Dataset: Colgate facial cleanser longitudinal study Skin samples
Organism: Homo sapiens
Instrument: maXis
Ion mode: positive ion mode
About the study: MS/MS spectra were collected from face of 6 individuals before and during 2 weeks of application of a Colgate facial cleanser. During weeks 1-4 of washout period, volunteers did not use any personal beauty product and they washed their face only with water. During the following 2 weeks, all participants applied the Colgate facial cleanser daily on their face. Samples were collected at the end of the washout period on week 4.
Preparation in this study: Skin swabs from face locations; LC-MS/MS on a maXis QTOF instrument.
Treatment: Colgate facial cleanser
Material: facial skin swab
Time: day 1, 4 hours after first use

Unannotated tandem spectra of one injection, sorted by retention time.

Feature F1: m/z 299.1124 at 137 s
     peak_mz       Height
-------------------------
     101.060           53
     103.075           36
     109.025           36
     110.102           42
     116.076           35
     127.069           53
     158.999           40
     167.105           36
     183.000           39
     185.076          100
     217.115           44
     223.089           36
     236.065           34
     239.221           40
     240.091           40
     251.090           74
     257.255           49
     280.111           42
     280.150           49
     281.101           76
     297.136           51
     297.213           42

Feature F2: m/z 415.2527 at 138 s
     peak_mz       Height
-------------------------
      86.095           13
      89.058           42
     110.030           20
     133.083           21
     150.054           10
     176.108           12
     177.107           13
     179.038            9
     233.081           14
     241.009           16
     245.082           10
     265.157           20
     281.075           12
     289.072           10
     327.198           16
     349.195           11
     371.243           12
     384.004           16
     397.248           26
     398.213            9
     400.167           15
     415.251          100

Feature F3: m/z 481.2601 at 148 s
     peak_mz       Height
-------------------------
     107.049            1
     137.056            3
     165.039            1
     173.088            1
     195.102            1
     200.980            1
     209.113            2
     215.102            1
     231.014            1
     241.145            1
     272.077            1
     295.105            1
     309.108            2
     310.115            1
     315.122            3
     321.095            1
     347.131            1
     351.067            1
     419.073            1
     451.175            1
     479.236            1
     481.260          100

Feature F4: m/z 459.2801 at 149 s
     peak_mz       Height
-------------------------
     133.048           40
     133.087           41
     149.061           11
     161.096           11
     173.096           34
     177.113           20
     191.105           41
     192.102           10
     209.119           27
     221.130           15
     233.114           15
     245.113           46
     259.079           13
     263.127           13
     265.153           11
     275.017           14
     275.130           23
     283.165           12
     295.100           22
     371.226           21
     415.257           18
     459.275          100

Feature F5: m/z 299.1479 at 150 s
     peak_mz       Height
-------------------------
      95.091           21
     124.124           18
     131.043           16
     149.061           87
     173.094           33
     176.091           17
     183.100           23
     185.094           24
     186.102           17
     187.078           39
     191.107           70
     203.070           33
     204.109           14
     207.147           19
     209.108           14
     239.097           15
     245.120          100
     263.123           42
     276.263           13
     280.118           17
     297.165           34
     299.146           55

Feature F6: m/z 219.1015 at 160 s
     peak_mz       Height
-------------------------
      97.094            9
     121.101            7
     131.088            7
     158.056           11
     159.082            9
     170.063            4
     174.064           18
     175.070            6
     186.063           11
     188.071            6
     189.089           38
     191.096            5
     201.100            5
     204.082            9
     219.099          100

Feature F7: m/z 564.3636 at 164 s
     peak_mz       Height
-------------------------
      89.057           12
     133.083           24
     162.104            6
     167.073           12
     221.134            7
     239.153            6
     247.095            7
     262.121            7
     265.178            8
     283.166            8
     295.161            6
     323.104            9
     323.148           12
     337.099           10
     343.103            9
     353.215            7
     431.165           13
     451.111            6
     503.305           15
     547.328           27
     548.332           11
     564.359          100

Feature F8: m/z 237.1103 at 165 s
     peak_mz       Height
-------------------------
     120.079           21
     123.080           11
     161.097            8
     166.090           15
     176.068           13
     189.084            4
     192.101           42
     201.085           24
     205.088           14
     219.098          100
     219.143           25
     220.098           18
     220.126           11

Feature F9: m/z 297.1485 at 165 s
     peak_mz       Height
-------------------------
      89.057           45
      95.082           26
      97.026           35
     125.059           46
     131.087           29
     139.050           26
     156.144           34
     160.097           31
     181.044           48
     187.142           33
     195.206           34
     213.128           30
     236.248           37
     237.092           77
     239.239           37
     257.255           50
     260.166           38
     263.131           31
     267.153           40
     277.115          100
     295.129           57
     295.145           70

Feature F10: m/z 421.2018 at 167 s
     peak_mz       Height
-------------------------
     161.100            9
     167.070           13
     185.086            9
     193.046           11
     198.095            8
     204.083           11
     205.092           12
     226.091            8
     227.085           22
     233.117           10
     239.080           11
     249.113          100
     250.115           14
     251.118           15
     253.183           10
     258.252            9
     291.079           10
     299.094            9
     312.166            8
     387.150            8
     419.167            8
     421.200           43

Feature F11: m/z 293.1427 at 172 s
     peak_mz       Height
-------------------------
      85.039           21
     123.081           19
     133.045           19
     143.089           21
     156.076           15
     169.051           17
     173.101           16
     175.116           19
     190.127           14
     197.012           14
     209.084           22
     211.098           19
     211.137           14
     233.067           20
     239.166           30
     250.112           24
     253.100           14
     264.130           14
     267.188           16
     273.080           16
     275.158           28
     293.143          100

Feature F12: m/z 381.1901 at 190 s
     peak_mz       Height
-------------------------
      89.057           31
     126.099           18
     133.085           29
     165.090           18
     168.078           12
     177.116           16
     183.175           12
     192.078           20
     201.113           14
     233.122           16
     237.133           12
     261.130           14
     265.111           28
     297.025           17
     311.166           13
     320.099           12
     320.186           13
     363.190           15
     378.134           14
     379.171           41
     379.218           14
     381.189          100

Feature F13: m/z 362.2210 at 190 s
     peak_mz       Height
-------------------------
      85.031           46
      89.063           54
      93.067           73
     107.089           61
     154.126           50
     162.064           50
     167.020           68
     168.075           80
     175.093           54
     179.067           88
     179.101           52
     189.117           46
     238.062           57
     239.137           49
     242.091           57
     250.109           48
     250.884           50
     291.197           56
     308.229           48
     313.037           52
     324.127           56
     326.229          100

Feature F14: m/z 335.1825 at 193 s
     peak_mz       Height
-------------------------
     126.100            8
     145.084           12
     163.076            9
     175.148           15
     191.138            9
     202.113            9
     203.071           11
     209.086            6
     224.088            6
     237.107            6
     247.140            8
     248.097            6
     253.147            7
     272.078            6
     283.164            7
     285.009            9
     298.213            9
     301.179            7
     319.151            9
     319.218            7
     333.162            7
     335.182          100

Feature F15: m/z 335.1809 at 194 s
     peak_mz       Height
-------------------------
      85.027            9
      96.050            9
     107.048            7
     131.075           15
     144.098            6
     145.087            7
     176.074           10
     183.099           11
     207.137            6
     209.080           10
     231.059            7
     237.125            7
     249.182            6
     249.994            6
     272.160            5
     291.154            8
     297.992            5
     298.218           14
     311.092           10
     318.168           14
     333.100           13
     335.179          100

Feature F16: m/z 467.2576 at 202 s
     peak_mz       Height
-------------------------
      97.065           16
     103.038           23
     139.073           16
     177.092           18
     185.075           13
     191.088           13
     207.099           12
     223.102           14
     239.150           12
     242.158           14
     255.154           12
     267.158           18
     294.678           14
     295.167           15
     343.100           12
     351.203           12
     410.126           12
     421.259           12
     447.269           14
     450.247           15
     465.262           47
     467.261          100

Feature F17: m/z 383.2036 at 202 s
     peak_mz       Height
-------------------------
      83.084           21
      99.043           41
     125.095           38
     127.080           20
     169.048           22
     172.094           22
     178.103           25
     181.119           21
     187.098           27
     188.114           22
     201.147           24
     221.155           41
     225.109           23
     232.107           22
     237.131           23
     267.161           38
     350.215           23
     364.173           21
     381.147           23
     381.183           63
     381.227          100
     383.209           64

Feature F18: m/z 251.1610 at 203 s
     peak_mz       Height
-------------------------
     139.116           12
     159.118           14
     165.134           15
     175.072           10
     175.157            6
     191.109           10
     215.142           12
     231.138            9
     232.079            9
     233.150           15
     234.161           14
     249.184           10
     251.162          100

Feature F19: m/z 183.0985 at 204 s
     peak_mz       Height
-------------------------
     111.042           20
     122.103           14
     127.075            6
     138.100           21
     141.948           17
     155.984           21
     159.968           14
     161.095           52
     165.083           16
     183.099          100

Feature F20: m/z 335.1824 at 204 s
     peak_mz       Height
-------------------------
      96.091           11
      99.047           14
     125.058            7
     147.118            8
     176.061            7
     177.082            9
     183.093            6
     185.098           10
     207.100            6
     226.061            8
     235.169            8
     270.157            8
     290.150            7
     295.139            8
     299.143            7
     299.195            6
     316.169            7
     317.178            8
     319.180            6
     333.162           19
     333.222            9
     335.182          100

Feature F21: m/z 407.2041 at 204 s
     peak_mz       Height
-------------------------
     133.082           15
     134.095           15
     166.060           19
     179.073           17
     181.048           23
     193.091           22
     193.130           21
     207.068           14
     217.045           15
     231.176           23
     249.151           14
     261.130           17
     267.142           14
     271.167           18
     282.221           16
     309.195           14
     326.173           21
     347.152           15
     366.046           15
     387.186           17
     405.186           43
     407.201          100

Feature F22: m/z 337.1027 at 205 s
     peak_mz       Height
-------------------------
      96.087           13
     101.061            9
     120.080            7
     137.059           15
     159.024            8
     171.123            8
     176.980           11
     187.148            7
     192.100            8
     193.058            8
     212.082            8
     215.122            9
     221.138           10
     223.073           11
     232.182           10
     237.148           10
     245.068            8
     279.151            8
     279.197           10
     290.180            9
     321.181           16
     335.183          100

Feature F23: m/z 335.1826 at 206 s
     peak_mz       Height
-------------------------
      95.046            6
     114.020            5
     125.094            4
     137.066            5
     147.086            4
     165.093            5
     167.070            6
     168.076            6
     177.116            6
     181.046           19
     183.079            4
     199.091            5
     215.110            7
     221.127            4
     245.156            4
     253.139            4
     273.147            5
     290.177            6
     301.139            4
     327.084            4
     333.157            4
     335.180          100

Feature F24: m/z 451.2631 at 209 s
     peak_mz       Height
-------------------------
     109.101            8
     122.058            8
     129.057            7
     159.077            8
     165.087           10
     177.096            7
     185.086            9
     200.131            9
     225.115            8
     234.185            7
     235.137            7
     245.139           12
     249.147           10
     255.156            8
     277.136            8
     277.163            8
     319.117            8
     327.118            7
     378.221            9
     449.221           30
     449.250           25
     451.267          100

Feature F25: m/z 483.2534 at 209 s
     peak_mz       Height
-------------------------
     111.092           33
     132.068           37
     167.073           25
     175.077           28
     201.088           24
     213.123           24
     220.073           26
     228.169           21
     239.124           22
     265.137           40
     267.126           24
     289.105           25
     302.149           22
     309.108           27
     329.098           31
     332.150           48
     333.129           20
     334.147           25
     428.276           20
     465.290           23
     481.242           94
     483.252          100

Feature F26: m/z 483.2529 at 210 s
     peak_mz       Height
-------------------------
     121.038           28
     127.082           20
     162.066           19
     173.097           29
     184.073           17
     207.106           37
     229.106           17
     233.072           18
     245.150           17
     253.149           25
     264.158           17
     275.153           18
     289.160           25
     295.113           20
     329.057           19
     359.172           17
     369.094           23
     371.220           19
     381.009           20
     465.247           22
     465.290           20
     481.249          100

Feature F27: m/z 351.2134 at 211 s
     peak_mz       Height
-------------------------
     101.063            4
     127.047            2
     151.038            3
     167.105            7
     171.095            3
     177.128            4
     183.101            3
     184.074            3
     187.114            5
     195.103            3
     204.139            2
     205.119            3
     211.120            3
     219.102            3
     297.105            3
     299.190            4
     315.222            2
     331.186            4
     333.169            3
     334.203            5
     349.199           13
     351.210          100

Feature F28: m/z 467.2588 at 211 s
     peak_mz       Height
-------------------------
     106.088           13
     109.024           12
     156.115           12
     199.081           12
     202.139           13
     240.100           12
     251.130           14
     252.132           14
     267.162           14
     281.144           12
     290.156           12
     307.209           14
     314.095           14
     325.168           15
     351.182           19
     449.225           13
     449.256           13
     451.265           15
     455.145           12
     465.213           22
     465.250           58
     467.258          100

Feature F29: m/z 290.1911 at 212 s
     peak_mz       Height
-------------------------
      91.055           52
      99.047           75
     108.086           36
     109.062           69
     113.060           57
     125.090           43
     139.113           53
     155.104           45
     165.063           87
     183.108           11
     203.094           26
     207.095           34
     215.021           51
     243.154           24
     249.141           49
     258.117           40
     261.147          100
     273.189           42

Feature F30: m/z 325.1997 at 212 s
     peak_mz       Height
-------------------------
      81.068          100
      85.065           66
      95.083           63
     107.085           54
     109.102           85
     113.094           53
     133.100           93
     145.096           46
     161.066           81
     161.092           45
     167.074           96
     167.114           59
     173.076           56
     175.083           59
     183.102           52
     199.173           52
     225.155           62
     251.154           80
     290.188           47
     307.186           85
     309.195           98
     323.179           82

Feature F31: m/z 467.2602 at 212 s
     peak_mz       Height
-------------------------
     109.101            9
     147.080            8
     152.113            9
     166.091            9
     182.088           16
     209.125            9
     211.092           12
     243.135            8
     263.128            9
     265.135           21
     265.159           10
     267.161           14
     281.133           10
     310.168           11
     349.158            9
     351.186           10
     407.198            9
     407.227           14
     413.264            9
     449.216           11
     465.246           72
     467.261          100

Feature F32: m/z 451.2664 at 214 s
     peak_mz       Height
-------------------------
     124.054            6
     177.059            6
     180.087            7
     186.084            7
     198.102            5
     205.054            6
     233.080            8
     251.155            6
     291.158            7
     301.099            7
     317.078            7
     337.207            7
     377.183            9
     393.225           10
     433.228            7
     433.264            9
     434.255           10
     435.249            7
     436.209            6
     449.207            6
     449.250           46
     451.267          100

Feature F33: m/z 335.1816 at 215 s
     peak_mz       Height
-------------------------
     127.074            8
     135.044            8
     137.060           10
     145.083           10
     150.064           13
     159.061            7
     167.105            6
     176.066            7
     194.076            7
     222.081            5
     237.114           12
     263.128            7
     277.087            6
     289.155            8
     291.190            9
     301.221            8
     316.206            6
     319.151            6
     319.180            9
     333.132            6
     333.210            6
     335.182          100

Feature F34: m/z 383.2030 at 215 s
     peak_mz       Height
-------------------------
     123.041           34
     125.059           10
     143.076           10
     153.089           14
     166.093           14
     167.104           10
     183.111           17
     208.069            9
     209.109           11
     223.092           17
     235.166            8
     251.061           11
     266.141            9
     284.164            9
     308.224           10
     311.197            9
     318.131           13
     347.206           13
     349.195           10
     365.238           13
     381.185           52
     383.200          100

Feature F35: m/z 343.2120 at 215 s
     peak_mz       Height
-------------------------
      79.052           18
      99.077           16
     109.062           21
     115.866           21
     135.079           21
     139.078           24
     141.092           16
     163.074           77
     169.129           24
     173.120           18
     181.048          100
     182.049           21
     183.100           19
     193.111           17
     195.063           18
     205.121           22
     211.125           18
     235.105           18
     268.126           18
     291.197           34
     325.085           37
     325.153           17

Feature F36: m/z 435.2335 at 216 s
     peak_mz       Height
-------------------------
     102.056           27
     170.071           26
     173.060           38
     181.048           53
     182.050           19
     205.086           31
     207.070           24
     227.128           21
     235.098           34
     265.104           20
     267.177           21
     307.169           98
     308.175           57
     317.177           21
     333.176           36
     361.179           23
     379.186           22
     403.136           22
     417.261           29
     418.264           21
     433.268           35
     435.232          100

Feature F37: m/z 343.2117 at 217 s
     peak_mz       Height
-------------------------
      95.053           16
      95.085           19
     109.064           28
     131.085           18
     163.076           51
     175.074           15
     177.094           27
     181.051          100
     199.096           16
     216.118           15
     218.089           17
     240.229           17
     291.191           25
     297.201           18
     298.180           20
     299.088           27
     306.177           16
     313.102           20
     322.927           25
     325.090           26
     325.172           45
     326.237           17

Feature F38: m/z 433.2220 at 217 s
     peak_mz       Height
-------------------------
     107.050           27
     137.096           26
     148.043           22
     174.105           23
     179.067           25
     181.053           39
     223.086           36
     235.089           42
     241.083           31
     255.134           38
     269.176           26
     293.148           25
     307.167          100
     319.114           26
     328.273           23
     347.190           34
     349.187           36
     371.223           23
     372.154           31
     377.156           27
     403.108           24
     431.167           27

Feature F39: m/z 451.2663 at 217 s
     peak_mz       Height
-------------------------
      87.041            5
      97.028            6
     117.057            5
     177.053           10
     192.108            6
     209.081            6
     223.085            5
     227.122            6
     273.182            7
     293.132            8
     295.152            6
     298.187            5
     335.187            5
     337.102            6
     347.229            6
     391.210            5
     393.216            5
     406.209            6
     432.250            5
     433.212            5
     449.245           22
     451.266          100

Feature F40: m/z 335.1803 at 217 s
     peak_mz       Height
-------------------------
     100.083            8
     159.115            7
     168.137           10
     173.130            6
     175.115            6
     177.078           13
     185.125            7
     222.082           11
     222.160            8
     234.117            6
     239.129            7
     251.125           11
     256.171            6
     259.168            7
     261.148            7
     277.219            6
     281.178            9
     289.145           11
     317.148            6
     317.213           10
     333.166           18
     335.181          100

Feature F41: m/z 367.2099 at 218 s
     peak_mz       Height
-------------------------
      93.071            9
      99.043           17
     123.039            7
     125.057            9
     145.102            8
     147.080           12
     163.111            7
     165.089           17
     183.104           16
     221.113           11
     225.108            7
     249.109           10
     251.125           14
     265.138            8
     289.145            8
     307.155            9
     310.158            7
     349.249            8
     350.210           14
     365.137           31
     365.192           57
     367.207          100

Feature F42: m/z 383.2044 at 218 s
     peak_mz       Height
-------------------------
      85.060           14
     123.041           29
     161.101           15
     165.094           18
     167.106           20
     169.079           17
     177.057           19
     223.098           17
     231.143           14
     237.104           14
     249.085           13
     267.160           24
     293.210           15
     321.169           16
     330.106           13
     330.218           12
     363.219           15
     365.192           15
     365.232           16
     381.214           26
     381.272           13
     383.200          100

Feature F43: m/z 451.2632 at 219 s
     peak_mz       Height
-------------------------
     115.076            5
     134.088            5
     181.047            5
     183.132            6
     191.067            5
     194.093            5
     207.063            5
     221.115            8
     225.111            5
     226.141            5
     247.144            5
     249.111            7
     275.062            5
     293.208            8
     373.164            7
     433.217            6
     433.248           13
     434.263            5
     435.273           12
     449.217           17
     449.252           29
     451.265          100

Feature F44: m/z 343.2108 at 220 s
     peak_mz       Height
-------------------------
     120.087           21
     121.100           28
     141.089           29
     143.100           30
     161.094           23
     163.076          100
     166.057           21
     173.135           27
     177.091           39
     193.083           23
     207.135           38
     213.134           23
     221.110           36
     227.160           27
     239.225           28
     265.188           24
     284.154           25
     309.207           64
     326.231           37
     327.177           30
     327.220           29
     341.191           49

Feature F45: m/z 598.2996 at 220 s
     peak_mz       Height
-------------------------
     121.036           17
     135.078           12
     167.067           20
     177.001            9
     184.071          100
     185.074           11
     192.078           11
     207.111            8
     220.146           14
     235.085            9
     271.101            8
     295.151           11
     349.212           10
     360.184            8
     367.192            9
     373.151           11
     383.199           11
     405.181           12
     578.362            9
     595.348           11
     596.384            9
     598.304           53

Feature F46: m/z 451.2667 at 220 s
     peak_mz       Height
-------------------------
     133.084           14
     169.091            6
     177.110            8
     184.069            5
     205.120            9
     248.130            5
     269.113            5
     293.122            7
     320.198            5
     323.180            5
     327.214            5
     347.183            5
     391.039            5
     393.223           10
     411.140            5
     413.221            6
     417.132            5
     432.237            5
     433.264            6
     434.256            7
     449.250           35
     451.265          100

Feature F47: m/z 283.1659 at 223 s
     peak_mz       Height
-------------------------
      99.043           32
     107.047           71
     109.102           24
     111.077           20
     111.112           20
     123.115           10
     148.125           17
     189.137           18
     193.067           20
     219.062            9
     219.098           20
     221.154           18
     223.092           20
     245.223           19
     247.129           36
     247.241           16
     264.159           13
     265.214           23
     265.248           30
     266.168           20
     267.194           12
     283.168          100

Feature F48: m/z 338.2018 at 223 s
     peak_mz       Height
-------------------------
     125.093           18
     131.089           19
     153.093           23
     166.047           17
     179.112           26
     187.122           34
     198.126           25
     238.116           20
     249.177           20
     253.102           17
     261.110           21
     276.276           24
     278.113           28
     297.062           27
     301.197           20
     307.107           43
     319.153           21
     321.165           43
     336.152           25
     336.188           36
     336.220           19
     338.201          100

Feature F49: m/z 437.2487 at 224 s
     peak_mz       Height
-------------------------
      95.047            9
     130.085           11
     136.077           13
     160.046           10
     161.055            8
     167.111            9
     183.136           11
     187.086            9
     205.117            9
     215.103            8
     216.130            9
     233.073           19
     238.155           11
     250.165            8
     263.111           12
     271.169           10
     294.127           10
     377.208           11
     401.229            9
     435.229           57
     435.272          100
     437.249           46

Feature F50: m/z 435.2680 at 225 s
     peak_mz       Height
-------------------------
     116.071           17
     151.106           17
     167.067           15
     173.053           12
     181.046           13
     182.087           11
     183.108           11
     191.117           12
     201.043           10
     205.086           13
     207.134           13
     249.175           10
     277.103           11
     293.137           11
     312.096           12
     333.214           13
     358.140           12
     417.267           12
     418.290           13
     433.228           31
     433.272           14
     435.270          100

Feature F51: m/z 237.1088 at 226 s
     peak_mz       Height
-------------------------
      95.089           13
     123.076           11
     137.127           10
     179.110           14
     220.130            7
     237.106          100

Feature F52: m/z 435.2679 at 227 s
     peak_mz       Height
-------------------------
      99.043           14
     105.033           11
     140.048           10
     141.071           12
     147.123           10
     175.037           10
     181.046           11
     181.090           14
     183.105           15
     226.082           12
     265.112           12
     274.190           11
     303.217           11
     337.193           11
     350.165           11
     381.245           17
     399.248           13
     417.256           23
     418.274           11
     419.233           12
     433.250           22
     435.267          100

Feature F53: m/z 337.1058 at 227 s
     peak_mz       Height
-------------------------
      95.081            8
     161.101            9
     179.104            8
     187.131           13
     189.129            7
     191.152            7
     193.125            8
     200.093           10
     206.077            9
     206.149            9
     223.070            8
     251.096           13
     256.092            7
     259.169           12
     294.154            7
     302.176            7
     303.163            8
     318.169            7
     320.204           12
     321.146            8
     335.180           85
     337.109          100

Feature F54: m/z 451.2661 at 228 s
     peak_mz       Height
-------------------------
      89.059            6
     136.086            5
     139.047            5
     139.113            5
     145.100            7
     163.076            5
     166.084            5
     185.075            6
     187.068            6
     197.112            5
     227.059            6
     251.127            8
     287.086            6
     293.140            8
     303.081            7
     393.223           12
     433.269            7
     435.238            6
     449.184            6
     449.218           17
     449.252           41
     451.267          100

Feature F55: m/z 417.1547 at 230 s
     peak_mz       Height
-------------------------
     125.096           35
     161.056           50
     163.086           50
     165.055           27
     167.068           91
     181.048          100
     181.085           42
     182.052           35
     191.069           76
     197.116           27
     209.078           34
     226.116           23
     235.093           23
     263.091           23
     263.120           23
     357.136           24
     365.240           24
     370.181           29
     379.208           25
     385.124           29
     398.161           42
     415.222           26

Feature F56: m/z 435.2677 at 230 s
     peak_mz       Height
-------------------------
     122.079           46
     133.023           42
     139.043           47
     139.075           50
     153.092           57
     165.096           48
     167.073           42
     173.089           43
     177.115           42
     177.132           44
     194.116           43
     204.080           46
     209.148           46
     249.056           43
     251.132           51
     276.127           44
     294.212           46
     315.181           56
     382.245           53
     418.218           44
     419.204           50
     433.231          100

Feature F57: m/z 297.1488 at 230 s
     peak_mz       Height
-------------------------
      84.046           36
      96.087           32
      97.105           27
     161.057           30
     189.089           26
     197.117           55
     199.076           36
     209.113           81
     210.089           42
     210.118           28
     211.078           46
     216.130           39
     217.087           28
     223.075           52
     237.095          100
     250.099           38
     251.101           30
     261.144           26
     277.216           31
     279.136           99
     295.125           28
     295.198           27

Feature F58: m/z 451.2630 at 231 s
     peak_mz       Height
-------------------------
     105.034            5
     157.082            5
     184.071            4
     185.073            7
     185.115            4
     227.118            6
     245.138            5
     251.138            4
     255.142            5
     290.176            5
     292.161            4
     295.155            6
     309.106            5
     335.182            5
     347.163            5
     357.210            5
     431.230            8
     432.236            5
     434.254            6
     449.210            4
     449.253           30
     451.268          100

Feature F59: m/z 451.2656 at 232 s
     peak_mz       Height
-------------------------
     111.041           29
     133.087           39
     199.070           32
     223.130           42
     245.135           37
     251.125           36
     251.161           99
     253.085           30
     269.134           32
     291.191           31
     305.137           29
     309.163           30
     333.164           42
     335.184           50
     336.185           37
     394.159           35
     395.242           35
     415.263           29
     431.242           45
     433.244           50
     435.292           41
     449.253          100

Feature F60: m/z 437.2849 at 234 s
     peak_mz       Height
-------------------------
      86.097            3
      95.088            4
     133.085            5
     143.109            4
     171.113            3
     185.074            3
     209.083            7
     211.107            4
     225.077            4
     233.076            4
     237.143            4
     249.076            4
     267.194            3
     335.174            3
     336.180            3
     377.218            5
     419.200            3
     419.277            8
     421.221            4
     435.233           21
     435.270           20
     437.286          100

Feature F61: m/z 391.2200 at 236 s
     peak_mz       Height
-------------------------
      95.078           27
     141.098           36
     148.047           31
     163.101           38
     177.058           30
     177.121           26
     183.103           28
     195.115           30
     213.127           28
     217.117           27
     227.122           29
     229.111           33
     233.153           49
     245.134           52
     269.066           30
     319.223           32
     321.242           29
     347.220           37
     363.152           28
     373.220           76
     374.223          100
     389.194           31

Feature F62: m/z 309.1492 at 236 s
     peak_mz       Height
-------------------------
      99.045           19
     105.067           21
     131.086           22
     133.067           19
     143.109           19
     147.052           24
     153.090           21
     161.059           29
     161.102           26
     162.066           20
     179.067           21
     187.101           21
     217.130           20
     235.080           47
     235.132           31
     274.177           19
     275.197           32
     278.103           22
     291.192           52
     293.213           24
     307.186           22
     309.147          100

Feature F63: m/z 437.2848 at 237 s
     peak_mz       Height
-------------------------
      99.076           10
     109.064            8
     127.067            7
     163.076            7
     167.068           12
     179.101            7
     193.115           12
     217.119            7
     226.095            8
     259.123            7
     307.161            7
     319.148            7
     323.216            7
     339.140            8
     399.188            7
     403.257            8
     417.265            9
     419.270            9
     421.288           12
     435.235           43
     435.269           56
     437.285          100
